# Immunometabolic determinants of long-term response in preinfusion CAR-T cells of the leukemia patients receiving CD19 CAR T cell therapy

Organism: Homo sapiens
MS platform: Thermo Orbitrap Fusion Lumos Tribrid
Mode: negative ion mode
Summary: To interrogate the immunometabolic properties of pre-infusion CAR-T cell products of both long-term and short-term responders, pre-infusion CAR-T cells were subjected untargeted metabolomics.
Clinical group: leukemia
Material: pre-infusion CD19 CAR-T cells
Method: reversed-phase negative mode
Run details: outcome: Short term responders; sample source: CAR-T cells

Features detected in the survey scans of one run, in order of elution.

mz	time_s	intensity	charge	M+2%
441.0370	484	1.3e5	-	-
439.0394	484	1.2e5	-	-
443.0533	484	1.0e5	-	-
573.0204	484	1.0e5	-	-
471.0468	484	9.9e4	-	-
359.0330	484	8.9e4	-	-
581.0072	484	6.7e4	-	-
397.0113	484	3.3e5	-	-
382.9958	484	2.9e5	-	-
407.0144	484	2.5e5	-	-
271.1920	484	1.9e5	-	-
393.0363	484	1.0e5	-	-
457.0493	484	8.3e4	-	-
463.0597	484	6.3e4	-	-
378.9840	485	1.2e5	-	-
230.9874	485	7.3e4	-	-
409.0115	486	2.4e5	-	-
233.1546	486	7.5e4	-	-
285.2076	486	2.0e5	-	-
400.9866	486	1.9e5	-	-
415.0391	486	1.1e5	-	-
447.0458	486	7.4e4	-	-
553.0515	486	7.2e4	-	-
361.0108	487	3.3e5	-	-
293.1764	487	2.3e5	-	-
363.0261	487	1.5e5	-	-
503.0532	487	7.2e4	-	-
387.0078	487	3.0e5	-	-
403.0017	487	2.9e5	-	-
393.0175	487	2.4e5	-	-
448.9870	487	1.4e5	-	-
541.0515	487	8.6e4	-	-
392.9808	488	1.5e5	-	-
395.0328	488	1.2e5	-	-
477.0553	488	9.2e4	-	-
187.9422	488	6.7e4	-	-
377.0237	488	1.8e5	-	-
495.0461	488	1.5e5	-	-
301.1664	488	1.1e5	-	-
445.0493	488	1.0e5	-	-
194.9250	488	5.7e4	-	-
392.9990	489	2.9e5	-	-
201.3520	490	3.1e5	-	-
202.8094	490	2.9e5	-	-
429.0177	490	2.6e5	-	-
202.1218	490	1.6e5	-	-
423.0452	490	6.9e4	-	-
202.0441	491	2.7e5	-	-
475.0397	491	1.2e5	-	-
129.9366	491	8.4e4	-	-
336.9734	491	8.3e4	-	-
461.0055	491	2.6e5	-	-
311.1867	491	2.0e5	-	-
493.0305	491	1.8e5	-	-
394.9957	492	3.0e5	-	-
419.0141	492	3.0e5	-	-
367.0017	492	2.7e5	-	-
479.0149	492	2.5e5	-	-
380.9990	492	2.4e5	-	-
441.0180	492	2.3e5	-	-
485.0250	492	2.3e5	-	-
386.9902	492	2.2e5	-	-
455.0340	492	1.3e5	-	-
407.0332	492	1.3e5	-	-
503.0345	492	1.3e5	-	-
559.0417	492	1.2e5	-	-
465.0367	492	1.2e5	-	-
481.0502	492	1.2e5	-	-
525.0563	492	1.1e5	-	-
416.9813	492	9.3e4	-	-
505.0508	492	8.7e4	-	-
431.0518	492	7.4e4	-	-
406.9778	492	7.2e4	-	-
425.0423	492	6.9e4	-	-
513.0568	492	6.6e4	-	-
451.0026	492	3.4e5	-	-
467.0145	492	3.4e5	-	-
413.0055	492	3.3e5	-	-
453.0185	492	3.2e5	-	-
447.0085	492	3.1e5	-	-
340.9854	492	2.5e5	-	-
439.0205	492	2.5e5	-	-
381.0170	492	2.5e5	-	-
425.0054	492	2.4e5	-	-
401.0230	492	2.4e5	-	-
427.0211	492	2.3e5	-	-
459.0089	492	2.2e5	-	-
360.9924	492	2.1e5	-	-
459.0276	492	2.1e5	-	-
467.0342	492	2.1e5	-	-
384.9930	492	2.0e5	-	-
457.0308	492	1.8e5	-	-
480.9930	492	1.6e5	-	-
356.9799	492	1.5e5	-	-
808.2859	492	1.5e5	-	-
453.0365	492	1.4e5	-	-
368.9800	492	1.4e5	-	-
627.0301	492	1.3e5	-	-
202.1259	492	1.2e5	-	-
380.9803	492	9.8e4	-	-
